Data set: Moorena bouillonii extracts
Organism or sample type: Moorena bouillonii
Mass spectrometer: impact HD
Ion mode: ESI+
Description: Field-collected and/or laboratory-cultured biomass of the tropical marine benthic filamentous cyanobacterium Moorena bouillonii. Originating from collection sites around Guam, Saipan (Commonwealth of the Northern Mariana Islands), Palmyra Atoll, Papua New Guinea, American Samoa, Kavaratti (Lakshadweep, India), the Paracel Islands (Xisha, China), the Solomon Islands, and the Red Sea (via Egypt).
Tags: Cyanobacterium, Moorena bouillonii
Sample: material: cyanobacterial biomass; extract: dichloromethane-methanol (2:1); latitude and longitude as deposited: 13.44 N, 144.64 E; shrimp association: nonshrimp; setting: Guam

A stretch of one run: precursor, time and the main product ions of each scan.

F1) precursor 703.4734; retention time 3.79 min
m/e & intensity % \\
101.030 & 10 \\
131.060 & 6 \\
177.144 & 5 \\
211.134 & 23 \\
239.131 & 16 \\
296.194 & 19 \\
356.218 & 7 \\
449.278 & 5 \\
554.364 & 9 \\
611.425 & 14 \\
612.430 & 6 \\
671.446 & 100 \\
672.450 & 46 \\
673.451 & 13 \\

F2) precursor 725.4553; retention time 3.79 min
m/e & intensity % \\
329.199 & 7 \\
330.203 & 2 \\
419.229 & 3 \\
633.408 & 3 \\
634.411 & 1 \\
635.419 & 2 \\
665.434 & 38 \\
666.438 & 18 \\
667.437 & 6 \\
668.433 & 1 \\
695.442 & 1 \\
725.455 & 100 \\

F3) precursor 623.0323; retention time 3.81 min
m/e & intensity % \\
289.931 & 7 \\
331.944 & 11 \\
351.952 & 8 \\
393.963 & 22 \\
413.971 & 12 \\
415.966 & 12 \\
455.983 & 18 \\
457.980 & 5 \\
475.990 & 21 \\
477.986 & 34 \\
540.004 & 87 \\
541.007 & 10 \\
558.015 & 30 \\
623.032 & 100 \\

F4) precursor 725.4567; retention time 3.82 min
m/e & intensity % \\
329.196 & 3 \\
402.327 & 3 \\
419.228 & 3 \\
573.371 & 3 \\
630.443 & 7 \\
631.431 & 3 \\
634.404 & 2 \\
665.433 & 44 \\
666.441 & 15 \\
667.434 & 5 \\
668.454 & 2 \\
723.389 & 3 \\
723.441 & 4 \\
725.455 & 100 \\

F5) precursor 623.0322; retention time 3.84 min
m/e & intensity % \\
289.931 & 7 \\
331.945 & 10 \\
351.952 & 8 \\
393.964 & 21 \\
413.971 & 14 \\
415.966 & 12 \\
455.983 & 18 \\
457.978 & 6 \\
475.990 & 21 \\
477.985 & 34 \\
540.004 & 91 \\
541.007 & 10 \\
558.016 & 29 \\
623.032 & 100 \\

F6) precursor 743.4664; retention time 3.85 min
m/e & intensity % \\
173.110 & 3 \\
402.325 & 1 \\
651.418 & 2 \\
653.429 & 2 \\
654.436 & 1 \\
666.441 & 1 \\
683.355 & 1 \\
683.444 & 38 \\
684.450 & 18 \\
685.442 & 4 \\
713.466 & 2 \\
740.493 & 9 \\
741.498 & 9 \\
743.466 & 100 \\

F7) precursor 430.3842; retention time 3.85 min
m/e & intensity % \\
95.056 & 4 \\
105.041 & 3 \\
119.060 & 2 \\
123.090 & 2 \\
311.283 & 100 \\
312.288 & 26 \\
430.383 & 12 \\

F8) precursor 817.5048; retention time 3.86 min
m/e & intensity % \\
135.052 & 5 \\
402.331 & 5 \\
414.252 & 4 \\
415.267 & 4 \\
419.156 & 20 \\
445.297 & 15 \\
540.400 & 10 \\
541.408 & 6 \\
737.507 & 5 \\
757.493 & 11 \\
758.489 & 10 \\
760.480 & 4 \\
814.348 & 4 \\
817.504 & 100 \\

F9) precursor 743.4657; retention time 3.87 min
m/e & intensity % \\
131.063 & 1 \\
173.112 & 4 \\
402.327 & 4 \\
651.436 & 2 \\
654.435 & 1 \\
665.437 & 1 \\
683.446 & 33 \\
684.446 & 13 \\
685.449 & 4 \\
740.420 & 3 \\
740.490 & 15 \\
741.435 & 3 \\
741.494 & 13 \\
743.467 & 100 \\

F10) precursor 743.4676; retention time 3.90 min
m/e & intensity % \\
173.114 & 3 \\
402.326 & 5 \\
403.335 & 2 \\
653.419 & 1 \\
683.446 & 30 \\
684.447 & 17 \\
685.447 & 4 \\
686.461 & 2 \\
713.457 & 1 \\
740.491 & 13 \\
741.370 & 3 \\
741.426 & 4 \\
741.498 & 7 \\
743.466 & 100 \\

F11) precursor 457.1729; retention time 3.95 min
m/e & intensity % \\
83.055 & 5 \\
105.041 & 17 \\
229.199 & 9 \\
331.150 & 6 \\
429.176 & 40 \\
430.181 & 20 \\
438.182 & 6 \\
454.323 & 100 \\
455.261 & 12 \\
455.330 & 47 \\
457.173 & 65 \\

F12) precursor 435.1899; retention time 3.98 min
m/e & intensity % \\
105.004 & 12 \\
105.041 & 100 \\
106.045 & 11 \\
147.020 & 6 \\
191.053 & 4 \\
225.075 & 15 \\
226.081 & 4 \\
251.091 & 51 \\
252.093 & 11 \\
329.143 & 92 \\
330.146 & 25 \\
407.193 & 4 \\
432.337 & 39 \\
433.342 & 16 \\

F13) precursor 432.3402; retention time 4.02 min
m/e & intensity % \\
105.007 & 3 \\
105.041 & 37 \\
106.046 & 2 \\
147.022 & 4 \\
225.073 & 7 \\
251.092 & 19 \\
252.095 & 2 \\
255.195 & 3 \\
311.282 & 6 \\
312.288 & 2 \\
329.142 & 32 \\
330.148 & 7 \\
400.313 & 1 \\
432.339 & 100 \\

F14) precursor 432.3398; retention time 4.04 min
m/e & intensity % \\
103.023 & 2 \\
105.005 & 6 \\
105.041 & 56 \\
106.045 & 3 \\
147.021 & 5 \\
225.074 & 14 \\
251.092 & 31 \\
255.191 & 2 \\
311.278 & 3 \\
329.143 & 40 \\
330.144 & 5 \\
400.313 & 2 \\
430.324 & 2 \\
432.338 & 100 \\

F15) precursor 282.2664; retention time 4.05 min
m/e & intensity % \\
74.026 & 3 \\
83.053 & 2 \\
88.046 & 3 \\
102.063 & 3 \\
145.079 & 3 \\
147.093 & 4 \\
150.005 & 3 \\
195.098 & 3 \\
200.182 & 100 \\
201.185 & 10 \\
282.265 & 15 \\

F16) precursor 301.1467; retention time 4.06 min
m/e & intensity % \\
103.025 & 18 \\
105.041 & 8 \\
115.027 & 14 \\
117.043 & 40 \\
145.041 & 100 \\
146.046 & 8 \\
167.065 & 9 \\
180.075 & 14 \\
194.054 & 11 \\
195.060 & 8 \\
195.097 & 9 \\
208.069 & 9 \\
223.096 & 68 \\
224.097 & 12 \\

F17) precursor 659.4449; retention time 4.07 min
m/e & intensity % \\
173.111 & 53 \\
174.114 & 12 \\
358.246 & 25 \\
447.262 & 13 \\
505.305 & 48 \\
524.355 & 81 \\
525.359 & 24 \\
552.351 & 51 \\
553.354 & 17 \\
609.408 & 25 \\
610.412 & 16 \\
627.421 & 100 \\
628.423 & 40 \\
629.432 & 23 \\

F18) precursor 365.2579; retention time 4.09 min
m/e & intensity % \\
91.023 & 5 \\
96.058 & 6 \\
105.043 & 5 \\
109.073 & 7 \\
115.026 & 13 \\
117.043 & 100 \\
118.048 & 5 \\
119.059 & 9 \\
147.092 & 6 \\
181.099 & 6 \\
205.083 & 5 \\
284.284 & 5 \\
363.167 & 9 \\
365.258 & 88 \\

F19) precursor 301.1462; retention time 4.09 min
m/e & intensity % \\
91.023 & 10 \\
103.025 & 27 \\
115.026 & 16 \\
117.042 & 62 \\
145.041 & 100 \\
146.042 & 11 \\
165.049 & 13 \\
180.072 & 7 \\
194.053 & 11 \\
195.060 & 8 \\
195.098 & 10 \\
208.071 & 12 \\
223.095 & 82 \\
224.098 & 7 \\

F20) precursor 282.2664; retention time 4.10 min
m/e & intensity % \\
88.044 & 8 \\
95.058 & 3 \\
102.063 & 4 \\
130.097 & 3 \\
143.062 & 5 \\
150.004 & 7 \\
159.059 & 3 \\
159.095 & 3 \\
200.182 & 100 \\
201.185 & 16 \\
282.266 & 14 \\

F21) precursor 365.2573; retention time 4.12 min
m/e & intensity % \\
83.053 & 7 \\
105.042 & 15 \\
107.057 & 7 \\
115.029 & 12 \\
117.043 & 96 \\
119.060 & 10 \\
131.024 & 11 \\
133.041 & 8 \\
229.083 & 9 \\
231.099 & 14 \\
284.286 & 7 \\
363.168 & 30 \\
363.340 & 7 \\
365.258 & 100 \\

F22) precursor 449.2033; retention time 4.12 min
m/e & intensity % \\
95.056 & 3 \\
100.046 & 3 \\
103.025 & 3 \\
105.041 & 6 \\
117.041 & 3 \\
131.060 & 3 \\
147.093 & 3 \\
169.006 & 13 \\
184.028 & 9 \\
447.178 & 3 \\
447.259 & 3 \\
447.348 & 3 \\
449.203 & 100 \\

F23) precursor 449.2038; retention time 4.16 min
m/e & intensity % \\
105.040 & 6 \\
169.006 & 22 \\
184.028 & 11 \\
261.079 & 2 \\
403.163 & 6 \\
447.193 & 2 \\
449.204 & 100 \\

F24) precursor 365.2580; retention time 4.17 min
m/e & intensity % \\
83.055 & 4 \\
103.026 & 3 \\
105.042 & 3 \\
117.042 & 43 \\
118.045 & 3 \\
119.059 & 9 \\
131.024 & 5 \\
216.074 & 5 \\
231.101 & 6 \\
233.118 & 3 \\
284.284 & 3 \\
363.165 & 13 \\
363.336 & 3 \\
365.257 & 100 \\

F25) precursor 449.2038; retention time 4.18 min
m/e & intensity % \\
105.041 & 5 \\
117.041 & 3 \\
143.062 & 3 \\
153.032 & 3 \\
167.968 & 3 \\
169.005 & 18 \\
184.029 & 6 \\
219.155 & 5 \\
403.163 & 5 \\
404.166 & 3 \\
419.159 & 5 \\
446.315 & 3 \\
447.248 & 4 \\
449.203 & 100 \\

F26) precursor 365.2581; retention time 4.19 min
m/e & intensity % \\
91.022 & 3 \\
95.057 & 3 \\
115.026 & 5 \\
117.043 & 37 \\
118.046 & 4 \\
119.059 & 7 \\
131.023 & 22 \\
205.082 & 4 \\
216.074 & 4 \\
229.080 & 3 \\
247.100 & 4 \\
362.336 & 4 \\
363.168 & 6 \\
365.257 & 100 \\

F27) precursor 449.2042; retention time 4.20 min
m/e & intensity % \\
105.004 & 4 \\
105.040 & 8 \\
129.044 & 5 \\
133.076 & 5 \\
169.003 & 15 \\
169.080 & 5 \\
184.026 & 4 \\
306.137 & 4 \\
403.156 & 6 \\
446.275 & 6 \\
447.272 & 4 \\
449.204 & 100 \\

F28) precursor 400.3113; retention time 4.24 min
m/e & intensity % \\
105.041 & 2 \\
109.074 & 3 \\
129.044 & 2 \\
131.058 & 2 \\
133.076 & 3 \\
133.944 & 3 \\
169.078 & 2 \\
183.099 & 3 \\
319.192 & 2 \\
400.312 & 100 \\

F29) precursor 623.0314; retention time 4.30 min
m/e & intensity % \\
289.931 & 7 \\
331.944 & 12 \\
351.950 & 8 \\
393.964 & 20 \\
413.970 & 13 \\
415.966 & 12 \\
455.983 & 19 \\
475.990 & 20 \\
477.985 & 34 \\
538.256 & 9 \\
540.004 & 83 \\
541.008 & 9 \\
558.015 & 31 \\
623.031 & 100 \\

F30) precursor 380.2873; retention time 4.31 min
m/e & intensity % \\
83.054 & 29 \\
95.056 & 11 \\
100.083 & 28 \\
131.061 & 17 \\
133.075 & 13 \\
159.094 & 17 \\
173.112 & 100 \\
174.114 & 13 \\
185.114 & 17 \\
211.131 & 11 \\
253.181 & 30 \\
255.196 & 42 \\
364.350 & 30 \\
380.286 & 27 \\
